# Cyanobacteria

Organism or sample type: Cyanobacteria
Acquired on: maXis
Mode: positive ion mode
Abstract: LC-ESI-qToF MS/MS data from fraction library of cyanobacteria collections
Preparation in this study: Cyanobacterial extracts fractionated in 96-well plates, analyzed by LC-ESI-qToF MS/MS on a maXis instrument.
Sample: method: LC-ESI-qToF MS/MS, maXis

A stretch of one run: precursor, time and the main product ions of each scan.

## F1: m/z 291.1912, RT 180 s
# Vs >70%
291.1871
# M 10-30%
105.0694 160.1346 173.0915 273.2137 289.1373
# W <10%
95.0860 105.0311 131.0867 140.1086 142.1239 151.0629 151.1216 154.9328 158.1225 158.1425 159.0473 161.0894 162.0254 167.1077 168.1058 179.0332 183.1120 192.9855 193.0630 194.0237 195.1203 204.1067 215.1451 219.1121 253.0534 255.1291 256.0987 262.9794 278.1152 289.1903

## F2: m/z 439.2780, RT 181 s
# Vs >70%
190.1220 207.1500
# M 10-30%
105.0707 122.0955 191.1243 208.1514 233.1284
# W <10%
52.9421 106.0738 112.0425 114.1081 136.0658 167.0750 173.0966 178.9851 189.1378 195.0812 204.1007 242.1119 251.1171 253.1132 261.1297 271.1556 272.1627 275.2281 305.1310 318.1848 363.1965 379.1621 391.1255 415.1757 422.2128 437.1467 437.1984 437.2396 437.2740

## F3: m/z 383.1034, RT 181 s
# Vs >70%
200.9731 242.0161 244.0156
# S 30-70%
163.0997 198.9760
# M 10-30%
99.0565 107.0538 123.0795 127.8590 143.0482 160.0533 162.0906 173.0363 173.0939 177.0757 199.9789 203.0983 203.1384 227.9807 241.0113 243.0094 245.0180 260.0887 296.0685 312.0760 355.0536 355.0988 356.0978 357.1021
# W <10%
129.0794 149.0563 157.1178 197.9773 214.9836 282.0619 328.1327

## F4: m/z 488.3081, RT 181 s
# Vs >70%
470.2885
# S 30-70%
105.0739 117.0673 174.0326 174.1177 187.1493 201.0979 220.0328 251.1318 257.1027 272.0215 294.8383 354.6562 408.0770 408.6723 413.2646 424.0510 430.2994 439.4926 468.1332 469.2233
# M 10-30%
126.1275 177.0837 204.0439 225.0593 248.0912 261.1040 278.1547 353.1772 385.6656 413.1990 448.7957 467.7630 476.4203 478.2814 481.6835

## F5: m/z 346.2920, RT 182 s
# Vs >70%
105.0701 157.1694 190.1232
# S 30-70%
130.1611 135.0832 155.0733 197.1260 202.1406 225.1287 253.1398 284.1681 313.1816 315.1566 315.2573 344.1828
# M 10-30%
102.0580 109.0647 143.0862 147.0858 157.0977 159.1148 170.1061 173.1122 187.1071 189.1749 218.1149 225.1906 226.1443 241.1959 257.1535 265.1444 298.1150 314.1487 318.6553 330.1762 335.2841

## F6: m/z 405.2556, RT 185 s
# Vs >70%
137.0444
# S 30-70%
387.2402 403.1683
# M 10-30%
119.0870 133.1010 167.0232 173.0596 190.1230 206.0898 207.0968 208.9915 215.1444 233.1137 251.1156 263.1303 264.0965 267.1390 279.1103 279.1575 301.1402 312.0599 316.0419 327.1432 330.1180 345.1623 357.0943 363.6891 364.1979 367.1429 371.1906 380.7870 386.2162 388.2416 394.2089 402.1820 403.1261

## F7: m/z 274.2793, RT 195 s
# Vs >70%
272.2568
# S 30-70%
105.0689 161.0108 169.0382 170.9767 197.1491 259.1777
# M 10-30%
84.9607 109.1021 121.0630 133.1038 136.9703 137.0566 138.9855 139.0181 141.0674 143.0314 159.1122 175.1106 177.1603 183.0658 187.0593 192.9409 204.1006 204.1375 208.1753 214.1415 215.9628 230.1032 231.1031 231.1853 237.1208 241.0537 247.1107 256.1141 272.1869

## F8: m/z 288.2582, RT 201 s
# Vs >70%
227.2009
# S 30-70%
286.3066
# M 10-30%
93.9271 105.0689 106.0877 110.0168 119.0830 131.0862 132.9590 133.0999 144.1001 145.1028 149.1001 150.0372 152.9548 159.0814 161.0565 174.1405 183.1368 200.8526 215.1246 228.2069 229.1114 230.9527 238.9944 241.1376 241.1901 243.1786 246.0236 252.0854 258.9315 267.2146 271.1632 273.1456 273.1872 286.1515

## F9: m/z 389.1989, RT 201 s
# Vs >70%
372.2352
# M 10-30%
245.1129 285.1490 355.1841 373.2388
# W <10%
115.0477 128.0663 150.0689 151.0782 157.0207 176.0788 182.1034 191.0679 192.0880 205.0888 224.1528 231.0987 236.0865 241.0768 252.7843 262.1183 270.0820 284.1302 301.1118 301.1394 308.9695 320.1390 326.1963 340.2027 341.2182 343.1529 358.2124 367.1942 374.2391 387.2101 389.1958

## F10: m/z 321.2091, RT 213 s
# Vs >70%
303.2277
# S 30-70%
169.0253 283.2092 301.2148 304.2309 319.1403 319.2249
# M 10-30%
109.0439 119.0849 121.0695 125.0943 140.1069 153.0480 156.0840 173.1225 179.9687 197.1350 205.1168 205.1596 209.1412 209.7922 213.1233 230.1091 230.9553 232.1788 243.0953 243.1936 247.2452 260.0114 266.0213 275.1630 280.1028 283.1836 299.0494 318.2680 319.1891

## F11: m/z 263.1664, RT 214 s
# Vs >70%
261.1288
# M 10-30%
96.0939 111.1155 117.0717 130.0877 131.0816 135.0024 135.1134 140.0129 146.1283 148.9762 149.0879 153.0606 158.1049 161.0691 173.1307 175.0293 178.0332 181.0547 183.1147 187.1140 194.0819 197.9746 201.0868 204.0668 215.0416 215.1420 216.1211 218.1682 219.1865 220.0152 223.0902 224.0723 243.0792 245.1533 255.1249

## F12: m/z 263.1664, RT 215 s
# Vs >70%
261.1288
# S 30-70%
130.0786 132.0929 185.1156 198.1426 200.1508 224.0722 245.1574
# M 10-30%
105.0005 119.0829 119.1025 121.0601 131.0861 133.0990 141.9293 143.0888 155.0863 162.9716 173.1333 176.0075 176.1131 179.0437 179.1769 180.0144 183.1226 190.9778 191.0714 193.0656 202.1040 203.1052 209.1329 221.1573 222.0124 222.0865 231.0887 239.0528

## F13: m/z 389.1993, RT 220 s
# Vs >70%
303.1196
# S 30-70%
129.0681 131.0815 139.0326 161.0959 166.0674 285.1430 342.1923 355.1820 356.2041 374.2140
# M 10-30%
111.0441 120.0841 121.1048 124.0397 132.9842 133.0875 135.1180 145.0692 149.0290 168.0979 175.1161 203.1012 205.0848 233.0656 245.1153 261.1231 262.1319 281.1101 293.1014 297.1323 301.0987 311.1823 311.2068 321.0369 360.1983

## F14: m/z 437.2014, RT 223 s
# Vs >70%
211.0678 279.1282 293.0504 435.2068
# S 30-70%
98.0903 103.0619 157.0156 177.1155 179.1130 187.1093 191.0328 208.8136 219.0450 223.0901 228.1333 232.1337 244.1229 265.1558 283.1694 297.1394 304.1550 312.0782 322.1219 353.1736 357.0103 369.4399 381.2229 382.0316 393.1790 395.9345 398.1593 429.1773 434.2798 435.1642 435.2476 435.3030

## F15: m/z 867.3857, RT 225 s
# Vs >70%
453.1669
# M 10-30%
437.1928 454.1708 455.1696
# W <10%
133.1011 253.0845 279.1013 300.1830 301.1734 374.1097 387.1206 405.2552 419.1509 429.2840 438.1985 439.2062 449.2086 451.2188 451.2653 455.2694 456.1619 485.2091 495.1366 504.1810 522.0286 547.1941 548.0371 561.0002 566.2166 597.1652 599.0927 662.8798 798.6357 819.8270 846.0070 865.5202

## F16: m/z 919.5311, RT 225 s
# Vs >70%
366.2192
# S 30-70%
338.2202 919.5240
# M 10-30%
177.0544 205.0257 218.0767 226.9381 232.1243 244.0324 267.0547 270.0750 288.0461 303.2598 304.1373 308.1000 334.1299 367.2193 368.1782 385.1613 427.2288 437.1947 457.1229 486.2794 508.3187 539.9600 546.1750 551.2753 575.1646 598.6982 609.1502 675.8660 678.9844 690.2587 770.2194 790.9880 898.4438

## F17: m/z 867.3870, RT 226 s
# Vs >70%
453.1660
# S 30-70%
454.1671
# M 10-30%
437.1894 455.1717
# W <10%
158.0172 206.9969 223.1376 244.1104 287.8640 292.1685 300.7007 305.1658 354.2029 393.1395 403.2068 427.1469 438.1892 448.2688 455.3633 456.1657 468.2323 477.1200 498.7885 569.1904 593.2909 600.2922 629.4021 662.1939 672.1876 709.9488 713.3256 740.3251 751.3964 757.2562 817.5669 865.8045

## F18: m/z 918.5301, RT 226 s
# Vs >70%
366.2189
# S 30-70%
790.0026 809.0304
# M 10-30%
165.1332 190.0986 267.9371 338.2271 340.2406 341.1517 342.8964 387.2424 415.0824 418.2919 433.1611 437.2039 456.6553 489.2600 495.2522 498.8196 500.1897 504.1367 518.2258 623.7129 637.8788 642.3856 677.9827 716.2947 738.9658 743.6097 780.7117 814.2582 817.4986 855.8717 876.7962 900.4980 902.3145

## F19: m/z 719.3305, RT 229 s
# Vs >70%
437.1938
# M 10-30%
438.1919 439.2024 463.1777
# W <10%
304.2215 307.2364 313.6663 315.2298 323.1233 388.0934 397.1756 399.1732 401.2236 432.8719 453.1711 455.1559 492.1177 500.2261 526.9343 529.0197 530.2747 553.2458 565.1956 566.1423 574.1927 589.0963 598.7874 602.1525 607.2346 625.7883 626.7895 629.7677 676.9806 697.3586 706.5284 717.4256

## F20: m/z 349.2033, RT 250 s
# Vs >70%
121.0673 143.0861 165.1265 211.1550 263.1237 267.0871 277.0898 333.1594 341.1696 347.1250
# S 30-70%
93.0706 119.0827 130.0647 133.0624 134.0626 135.0831 151.1139 162.9713 163.1060 165.0512 180.9740 193.0155 250.1830 253.0527 266.2129 272.2904 279.8963 288.9520 307.2445 310.1819 319.1171 323.8633 327.9268 339.1031 347.1789 347.2572

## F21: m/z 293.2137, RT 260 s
# Vs >70%
237.1655 291.1962
# S 30-70%
103.0537 135.1203 137.0985 142.1214 160.1315 161.1345 173.1332 174.1429 183.1205 193.0823 199.1271 201.1289 202.1237 205.1570 219.1348 227.1793 239.1727 249.1864 252.9581 255.1738 271.1261 273.2177 276.2012
# M 10-30%
104.0197 109.0627 141.1100 149.0247 155.0912 157.1040 185.1236 207.1373 225.0742 234.0844 247.1703

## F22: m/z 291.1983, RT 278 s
# Vs >70%
291.1946
# M 10-30%
147.1190 160.1337 273.2177
# W <10%
95.1151 97.0876 107.0807 109.1023 110.9562 113.0646 116.1101 117.0739 129.0547 133.1022 134.9840 141.0677 144.1025 149.1002 151.0898 160.1687 173.0968 181.0334 183.0339 191.1486 198.0728 203.1779 209.1281 225.2233 227.1882 229.9980 233.1509 249.1459 271.1723 274.1891 289.1265 289.1816

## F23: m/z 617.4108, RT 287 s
# Vs >70%
331.1860
# M 10-30%
313.1729 332.1897
# W <10%
116.9887 131.0063 145.0164 159.0371 162.1316 188.0805 189.0737 196.1278 205.0897 206.1245 239.1050 245.1039 257.1101 266.0899 267.0678 293.1968 295.1528 309.2074 311.1325 325.1795 327.1061 333.2014 334.1942 335.2225 349.1456 349.2014 453.2719 472.7566 502.2170 520.2253 614.3392 614.3934 614.4625

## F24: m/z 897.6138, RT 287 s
# Vs >70%
611.3796
# S 30-70%
211.0637 229.0719 307.1586
# M 10-30%
213.0735 225.0892 239.0969 325.1680 326.1735 329.1719 331.1825 383.1690 384.1794 411.2073 479.2646 575.3696 612.3839 613.3860 617.3966
# W <10%
237.0751 243.0977 272.1496 275.1423 285.0681 339.1989 341.1582 366.2144 371.1517 466.0858 480.2570 481.2711 507.3383 576.3829 874.7053 885.3919 895.5265

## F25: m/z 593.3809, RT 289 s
# Vs >70%
309.2033
# M 10-30%
149.0961 310.2059
# W <10%
137.1008 148.0860 150.0976 154.0963 166.0958 201.0696 207.0984 208.1016 208.1438 235.1324 267.1003 285.1433 306.1086 307.1543 307.1923 308.1558 325.1631 325.2080 326.1743 334.1518 342.1374 343.1815 458.2556

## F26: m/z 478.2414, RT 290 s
# Vs >70%
211.0648 229.0709
# S 30-70%
113.0941 156.0966 165.0386 165.0642 195.0896 203.0671 235.0813 243.1194 249.1708 251.1981 253.1449 284.1180 289.0740 309.1667 322.1254 323.1410 325.0755 325.1867 331.1790 336.3750 357.1456 379.1816 387.1719 423.3055 437.2134 438.1211 447.2750 463.3614 475.3052

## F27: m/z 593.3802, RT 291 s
# Vs >70%
309.2037
# M 10-30%
207.0997 310.2062
# W <10%
149.0932 150.0973 155.1054 166.0972 211.0644 291.1890 307.1583 325.1667

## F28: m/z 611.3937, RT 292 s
# Vs >70%
211.0643 229.0747 307.1559
# S 30-70%
308.1614 325.1707 343.1782
# M 10-30%
167.0418 181.0524 182.0551 199.0645 209.0437 212.0659 230.0826 239.0594 247.0849 257.0676 289.1369 291.1941 326.1702 383.1751 479.2722 495.2308
# W <10%
175.1137 194.0543 207.9835 227.0427 241.0697 251.0966 265.0945 273.0405 309.1552 323.1404 329.1793 384.1733 547.2372 608.7538

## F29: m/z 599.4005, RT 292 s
# Vs >70%
309.2041 310.2076
# S 30-70%
313.1749
# M 10-30%
149.0922 207.0986 208.1031 291.1921 311.2102 314.1771
# W <10%
101.0994 149.1367 150.1592 169.0801 195.1037 196.0965 221.1150 229.0766 232.1127 234.2066 235.1304 271.1233 278.7828 292.2007 309.9340 312.2089 315.1831 330.1914 331.1819 333.1995 339.1553 343.1217 347.1678 444.3088 465.2520 484.2682 597.2585

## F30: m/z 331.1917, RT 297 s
# Vs >70%
229.0820
# S 30-70%
217.0818
# M 10-30%
179.0702 204.1104 207.0994 247.1341 287.1570 292.1905 307.1568 313.1724 331.1887
# W <10%
97.1032 119.0155 119.0524 119.9771 131.0062 135.0115 139.1147 155.1133 159.0380 169.0616 175.1423 193.0544 200.0831 213.0886 219.1597 229.1864 265.1329 279.1246 286.2588 288.0463 290.1850 312.1483 315.2114 329.1669 329.2370

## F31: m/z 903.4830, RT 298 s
# Vs >70%
331.1850 617.3970
# S 30-70%
217.0801 229.0794 313.1736 332.1884 839.4639
# M 10-30%
211.0638 215.0521 308.1607 309.1578 343.1769 615.3431 618.4023 840.4655
# W <10%
133.0668 257.1089 292.2092 304.1235 307.1601 311.1500 325.1647 325.2045 326.1718 328.1795 347.1892 349.1603 379.2085 473.8908 479.3002 483.2692 577.3564 612.3760 619.3511 621.3655 841.4511

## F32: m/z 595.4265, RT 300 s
# Vs >70%
309.2026
# S 30-70%
207.0992 310.2054
# M 10-30%
208.1024
# W <10%
177.1248 193.1151 209.1041 211.0626 291.1891 293.1966 307.1551 311.1187 311.2076 325.1675 325.1936

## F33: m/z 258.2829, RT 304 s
# Vs >70%
258.2794
# M 10-30%
189.1571 256.2632
# W <10%
57.9424 103.0721 119.0853 132.9936 133.1038 137.0895 143.0794 146.0996 163.1091 175.1512 179.1079 180.9719 190.1662 193.9934 194.9064 202.9852 206.0963 216.9179 231.1526 239.2039 240.2693 241.1604 256.2263 256.2960

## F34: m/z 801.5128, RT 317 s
# Vs >70%
184.1637 189.1285 218.1181 223.1347 230.1246 344.0288 347.2739 363.1890 392.3073 415.1271 432.1014 497.3362 497.8734 548.7788 713.3683 725.2931 733.4308 743.3928 758.1384 797.5740
# S 30-70%
146.0970 233.1871 243.0481 244.0109 437.1427 489.8723 510.1158 550.2718 599.1080 741.5381 773.5159 797.5258

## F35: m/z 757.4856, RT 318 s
# Vs >70%
753.5142
# S 30-70%
206.1134 207.1204 261.1848 286.0574 360.2144 381.1418 393.2115 397.2033 398.1955 399.2050 400.1639 418.8586 419.2538 421.2407 433.0292 435.2395 459.1133 489.1595 502.2758 594.7616 604.7828 647.0257 655.3498 658.2368 661.0942 690.8671 695.5045 712.8696 739.3403 746.3922 752.2707 754.5216

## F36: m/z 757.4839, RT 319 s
# Vs >70%
139.0421 233.2004 235.2005 244.0298 263.2796 369.1265 753.5151 754.5356 754.6741
# S 30-70%
107.9681 124.0176 133.0830 165.0899 189.0958 264.1490 273.1851 326.1783 339.2505 370.9067 442.2260 443.1682 443.9647 478.0555 478.1426 490.9172 505.2595 535.2080 562.6241 576.0920 667.8917 671.3217 676.6799 693.8936 701.3319 736.5123 755.2756

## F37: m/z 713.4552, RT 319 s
# Vs >70%
713.4459
# W <10%
133.0623 158.9657 193.0021 235.1242 243.1165 261.0399 289.1828 317.0378 322.9013 331.1938 353.1765 353.2300 398.6641 399.2136 404.0709 406.2422 423.2485 457.3365 469.1548 512.2896 515.0953 529.2345 542.7626 585.2474 649.3714 659.1150 661.2423 685.1503 695.5356 709.5175 710.4741 711.1326 711.3405 711.4298 711.5223

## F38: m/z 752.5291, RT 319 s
# Vs >70%
125.1016 174.0328 177.1421 220.9344 233.1918 240.1219 259.1590 361.1780 395.2895 437.9798 442.2512 513.0917 606.5409 645.1282 744.8049
# S 30-70%
186.0565 225.0387 226.9565 277.2198 278.2213 309.2930 337.2336 398.2112 505.0045 512.3932 527.1167 539.2213 579.0145 623.3705 666.9919 669.9404 696.9955 735.4841 736.4904 742.7911 750.0884

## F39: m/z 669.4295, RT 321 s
# Vs >70%
159.0773 170.1192 206.1103 224.1556 243.1163 246.1136 247.1360 253.1513 259.0819 262.1052 266.1094 267.9534 281.1335 288.7021 332.1831 333.1971 351.0933 385.1577 392.7568 394.2215 395.2931 397.2820 401.1872 405.1394 440.3443 453.2253 458.9293 460.0641 527.2579 539.7524 544.7346 563.9226 593.2764 608.1246 649.3353 666.7137

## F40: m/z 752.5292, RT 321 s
# Vs >70%
147.0801 233.1881 277.2189
# S 30-70%
104.1050 158.1373 167.1084 171.1110 189.0902 191.0603 199.1524 247.2080 257.1219 261.1619 297.0947 298.1213 318.2400 332.1645 339.1842 357.1720 364.2859 369.2103 392.8120 393.0172 405.8287 407.1690 421.1952 444.0817 445.2673 498.8508 537.0278 559.0792 670.1304 700.0985 733.4415 735.4853 736.3442
